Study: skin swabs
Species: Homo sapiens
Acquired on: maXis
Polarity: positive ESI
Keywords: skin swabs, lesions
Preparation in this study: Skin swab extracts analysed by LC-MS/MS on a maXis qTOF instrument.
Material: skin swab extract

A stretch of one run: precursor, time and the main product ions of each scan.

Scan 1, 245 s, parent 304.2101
strong (>30%): 188.125
medium (5-30%): 304.212 206.136 285.177 287.197 204.983 244.156 151.084 196.852 178.092
weak (<5%): 113.134 133.047

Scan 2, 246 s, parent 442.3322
strong (>30%): 425.313 117.094 237.079 193.048 406.220 95.050
medium (5-30%): 175.138 133.089 222.129 401.011 87.046 127.146 259.084 309.085 426.302 111.005 423.215 426.264 228.131 239.081 421.091 239.183 425.212 338.154 440.224 165.149 335.971 233.169

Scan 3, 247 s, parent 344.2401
strong (>30%): 251.201 342.335 83.089 326.221 133.086 325.207 188.126 268.092 76.044 228.120 261.188 342.062 309.135 263.198 217.101 240.158 264.084 262.025
medium (5-30%): 265.848 257.041 140.067 326.280

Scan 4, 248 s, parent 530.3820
strong (>30%): 530.389 513.372 514.392 161.119 326.195 133.086 367.111 437.289 494.288
medium (5-30%): 159.101 295.706 151.005 514.357 417.214 228.151 160.106 384.360 235.106 237.169 513.526 217.152 267.102 433.305 470.348 185.128 285.103 504.775 166.090

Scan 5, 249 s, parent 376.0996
strong (>30%): 193.049 105.065 330.066 230.126 187.092 277.178 359.229
medium (5-30%): 311.218 303.219 312.047 308.207 341.078 291.193 128.103 214.018 298.857

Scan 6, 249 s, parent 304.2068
strong (>30%): 188.128
medium (5-30%): 206.138 189.129 236.091 173.091 219.088 170.106 287.253 149.026 232.144 245.152 124.076 114.099 198.991 132.929 275.246 216.271 212.864
weak (<5%): 152.105 258.193 224.196

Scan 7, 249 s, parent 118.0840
strong (>30%): 118.085

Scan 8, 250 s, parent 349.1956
strong (>30%): 257.188 349.198 331.192 155.108 174.118 285.179 295.225
medium (5-30%): 173.112 258.184 241.192 195.135 347.183 190.145 188.103 333.181 296.225 212.029 172.117 253.145 303.197 99.080 347.362 217.117 229.120 286.207 163.112 147.081 107.085

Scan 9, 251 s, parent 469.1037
strong (>30%): 469.110
medium (5-30%): 147.103 237.076 269.133 195.097 431.117 140.071 103.038 325.121 421.054 133.077 279.158 323.199 220.916 381.247 314.149 388.938 466.288 467.271 221.138 343.068 300.197 466.314 407.146 375.104 442.281 175.137 171.133

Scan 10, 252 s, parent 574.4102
strong (>30%): 574.417 395.843 103.077 89.056 437.249 465.975 572.395 104.079 520.974 303.190 321.233 117.055 175.091 239.116 191.125 205.141
medium (5-30%): 567.066 559.381 177.112 528.180 249.165 163.105 436.227 204.118 373.194 433.228 442.956 296.034

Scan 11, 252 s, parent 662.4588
strong (>30%): 662.464
medium (5-30%): 117.091 221.141 177.111 645.450 133.087 381.968 660.790 205.141 345.227 102.068 637.797 497.836 646.447 229.918 464.152 147.095 415.289 353.989 103.037 249.168 416.842 151.056 409.269 646.529 137.079 393.211 383.282

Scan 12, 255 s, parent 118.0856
strong (>30%): 118.085
medium (5-30%): 91.053

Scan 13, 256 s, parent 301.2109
strong (>30%): 199.143 299.161 157.087 173.130 237.125 133.097 147.121 265.171 227.126 195.120 255.206 256.234 282.096 255.174 183.116 261.180 277.098 204.077
medium (5-30%): 283.154

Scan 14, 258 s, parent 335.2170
strong (>30%): 277.178 278.184 317.219 122.103
medium (5-30%): 175.110 243.205 107.967 171.082 289.175 317.168 187.160 319.203 231.179 316.188 188.137 215.139 333.216 253.227 271.209 278.144 176.115 145.100 287.205 205.160 271.169 245.158 262.223 262.173

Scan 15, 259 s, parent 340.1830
strong (>30%): 299.165 340.186 161.131 170.103 245.191
medium (5-30%): 229.121 278.187 154.970 221.154 276.198 323.088 257.193 338.034 227.033 321.245 321.202 195.104 210.091 306.207 182.095 274.225 338.229 297.160 324.213 321.136

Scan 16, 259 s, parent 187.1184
strong (>30%): 187.118
medium (5-30%): 117.975 181.121 101.981 163.938 168.096

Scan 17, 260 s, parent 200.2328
strong (>30%): 200.236
medium (5-30%): 183.135 176.004 155.102 181.983 182.959

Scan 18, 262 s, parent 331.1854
strong (>30%): 331.189
medium (5-30%): 203.106 188.078 269.190 215.099 200.086
weak (<5%): 227.140 300.677 95.087 197.132 285.186 157.096 259.216 240.142 161.132 159.960 279.210 229.141 198.107 243.173 291.972 185.095 167.109 189.085 287.199 303.184 313.119 329.132

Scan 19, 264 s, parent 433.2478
strong (>30%): 228.121
medium (5-30%): 229.121 422.268 233.123 376.147 302.138 354.255 392.172 227.125 256.260 238.146 431.299 89.056 327.083 133.101 348.040 395.133 349.169 374.216 414.021 266.925 391.201 327.209 362.926
weak (<5%): 223.164 258.985 133.082 285.242

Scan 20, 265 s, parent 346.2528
strong (>30%): 328.245 344.353 310.242 226.211
medium (5-30%): 344.291 127.115 311.236 217.200 228.119 187.106 255.175 314.099 223.110 111.081 236.103 139.151 123.074 193.124 285.151 327.202 96.919 267.920 327.134 214.826 242.178 344.322 305.188 271.224

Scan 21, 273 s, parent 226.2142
strong (>30%): 226.216
medium (5-30%): 140.997 143.955 186.951 179.174
weak (<5%): 197.095

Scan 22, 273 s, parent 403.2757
strong (>30%): 226.215 270.241
medium (5-30%): 227.221 254.211 118.083 233.102 87.048 237.079 218.105 277.182 147.110 101.058 271.248 346.049 361.252 342.848
weak (<5%): 267.150 221.142 235.154 180.089 190.169 365.243 359.146 219.137 339.193 287.269

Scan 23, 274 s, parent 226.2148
strong (>30%): 226.218
medium (5-30%): 166.057 186.952 137.973 145.928 149.056

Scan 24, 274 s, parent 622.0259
strong (>30%): 622.023
medium (5-30%): 133.086 325.132 267.936 177.111 281.098
weak (<5%): 193.051 395.966 243.156 286.166 477.999 393.964 269.937 302.265 331.944 389.310 237.068 194.059 147.112 287.274 282.099 350.955 413.966 149.023 117.094 131.067 168.102 416.693

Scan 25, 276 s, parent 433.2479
strong (>30%): 228.121
medium (5-30%): 397.208 417.221 224.112 171.115 347.896 370.204 123.081 229.115 352.128 390.211 240.121 371.172 431.282 211.073 277.219 87.080 147.086 332.982 353.191 399.213 101.061 269.185 320.094 375.220 277.170 391.198
weak (<5%): 346.138

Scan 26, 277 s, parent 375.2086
strong (>30%): 375.211 373.194
medium (5-30%): 333.218 146.077 373.013 312.292 312.847 312.225 162.116 275.118 340.219 173.082 358.208 338.272 241.230 201.055 195.170

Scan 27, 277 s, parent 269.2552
strong (>30%): 269.255
medium (5-30%): 163.149 203.129 267.071 254.242 231.196 225.229 251.199 99.075
weak (<5%): 266.712

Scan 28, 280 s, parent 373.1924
strong (>30%): 373.194
medium (5-30%): 355.262 173.134 354.286 371.236 251.168 342.195 357.194 185.136 355.179 279.227 263.205 371.174 337.243 354.246 312.171 334.052 160.108 336.221 371.310
weak (<5%): 187.970 293.201 299.201 336.186 353.130 233.188 233.257 358.188

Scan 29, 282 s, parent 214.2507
strong (>30%): 214.252
medium (5-30%): 125.986 133.968
weak (<5%): 151.160

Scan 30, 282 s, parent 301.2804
strong (>30%): 240.231 301.285
medium (5-30%): 241.235
weak (<5%): 183.171 173.128 255.212

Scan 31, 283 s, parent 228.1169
strong (>30%): 228.116
medium (5-30%): 191.976 186.956 155.066 157.062

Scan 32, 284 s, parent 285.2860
strong (>30%): 285.289 240.234
medium (5-30%): 226.104 153.133 267.175 241.221 215.144 242.231 173.984 230.978 243.245 269.189 219.167 226.216 187.139 228.125
weak (<5%): 239.144

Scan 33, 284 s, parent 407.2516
strong (>30%): 310.344
medium (5-30%): 230.104 311.350 368.162 105.051 263.159 139.049 238.213 311.331 400.128 404.312 351.139 133.088 365.104 362.831 259.243 347.295 287.120 310.308
weak (<5%): 392.812 310.834 405.263

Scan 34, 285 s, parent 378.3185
strong (>30%): 378.316 286.270 376.345
medium (5-30%): 376.305 320.224 201.158 270.955 333.197 331.111 301.296 319.105 271.241 299.198 206.150 190.144 343.221 241.200 319.219 318.295
weak (<5%): 376.213 337.234 274.878 161.130 286.700 295.192 270.048

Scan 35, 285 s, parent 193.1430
strong (>30%): 83.073 84.076 138.124

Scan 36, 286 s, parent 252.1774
strong (>30%): 206.138
medium (5-30%): 207.150 252.178 189.074

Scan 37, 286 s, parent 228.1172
strong (>30%): 228.118
medium (5-30%): 102.057 186.962 212.172 185.110
weak (<5%): 170.001 220.048 129.052 187.026

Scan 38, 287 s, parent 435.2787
strong (>30%): 435.283 228.120
medium (5-30%): 418.291 397.194 324.890 432.775 336.191 121.041 242.212 140.052 344.291 207.095 171.099 268.197 139.064 270.256 283.122 398.206 432.387 209.128 335.228 206.051 415.160 347.326 400.926 87.040 344.256 366.301

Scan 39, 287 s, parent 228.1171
strong (>30%): 228.120
medium (5-30%): 187.121 115.079 109.100 118.942 198.999 119.088 145.931
weak (<5%): 210.153 172.080

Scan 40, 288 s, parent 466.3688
strong (>30%): 466.373
medium (5-30%): 330.297
weak (<5%): 374.328 331.302 464.360 220.151 133.081 286.271 459.321 254.255 343.162 351.228 147.101 298.185 220.024 380.216 460.203 98.057 176.127 428.178 375.336 115.078 374.147 448.325 405.293 447.321 429.299 143.105

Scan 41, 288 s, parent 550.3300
strong (>30%): 228.119
medium (5-30%): 345.201 343.184 268.228 387.240 427.738 230.132 229.126
weak (<5%): 110.037 162.031 365.162 453.061 491.246 157.091 254.223 222.181 295.223 548.185 547.352 133.083 321.127 226.108 344.184 149.007 171.105 145.086 240.096 219.098

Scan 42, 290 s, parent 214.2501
strong (>30%): 149.943 155.075 167.110 140.908 197.105 95.083 152.075
medium (5-30%): 153.050 152.170

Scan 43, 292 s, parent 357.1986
strong (>30%): 226.217 339.190 240.231 155.971 115.073 207.098 355.249 214.160
medium (5-30%): 188.022 355.216 253.074 309.142 268.271 279.906 341.242 302.221 312.077 355.320 320.211 229.159 342.128 311.217 338.190 267.183 355.282

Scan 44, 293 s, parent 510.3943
strong (>30%): 510.399
medium (5-30%): 418.340 508.382 87.046 286.281 507.823 330.293 242.245 157.005 101.057 158.075
weak (<5%): 508.439 133.089 300.287 408.849 505.063 277.878 345.198 191.149 166.119 346.183 348.137 419.379 405.338 374.179 259.101 228.118 395.057

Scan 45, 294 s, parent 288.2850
strong (>30%): 288.286
medium (5-30%): 88.078 106.084 286.271 160.068 271.236 227.197 271.012
weak (<5%): 252.170 167.140 228.126 185.131 286.033

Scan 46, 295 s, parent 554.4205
strong (>30%): 554.425
medium (5-30%): 382.237 133.084 385.089 103.077 220.138 374.335 87.053 481.719 89.059 552.407 101.059 328.212 502.311 239.143 230.128 533.247 549.109 551.600 385.972 164.127 354.232 275.229 539.379 346.205 145.121 257.184 350.988

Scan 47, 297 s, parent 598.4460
strong (>30%): 598.452
medium (5-30%): 596.427 89.058 133.084 134.092 199.124 254.250 102.069 272.263 265.049 184.042 398.778 501.217 317.168 80.945 265.147 473.136 149.027 580.459 91.061 272.160 237.069 560.639 105.052 455.253 256.259 571.793 249.167

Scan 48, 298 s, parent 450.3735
strong (>30%): 450.376 212.235
weak (<5%): 213.244 355.222 448.791 256.260 184.178 341.695 116.081 255.210 181.089 432.258 290.213 407.489 268.977 375.255 388.338 183.172 133.089 245.937 262.142 340.029 225.090 191.142 288.999 409.146 369.178 264.044

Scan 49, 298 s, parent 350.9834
strong (>30%): 350.984 348.992 333.204
medium (5-30%): 272.986 305.213 315.192 274.980 198.972 271.201 139.013 189.132 180.956 253.158 316.005 173.131 308.123 287.199 311.118 187.091 177.995 201.119 217.130 311.155 335.181 288.198 327.149 332.989 147.111

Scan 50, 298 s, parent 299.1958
strong (>30%): 255.209 199.141 255.167 257.244 147.115 96.091 280.225 95.084 165.075 237.259 297.180 256.259 215.178
medium (5-30%): 233.153 283.788 281.154 141.063 145.098 105.135

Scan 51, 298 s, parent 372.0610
strong (>30%): 250.998 327.004 176.992 343.075 329.008 290.879 372.066 167.096 174.115 98.982 89.049
medium (5-30%): 370.052 360.329 166.169 321.109 268.218 311.160 353.214 220.931 321.910 253.000 356.330 230.217 357.200 365.768 283.045 226.077 311.122
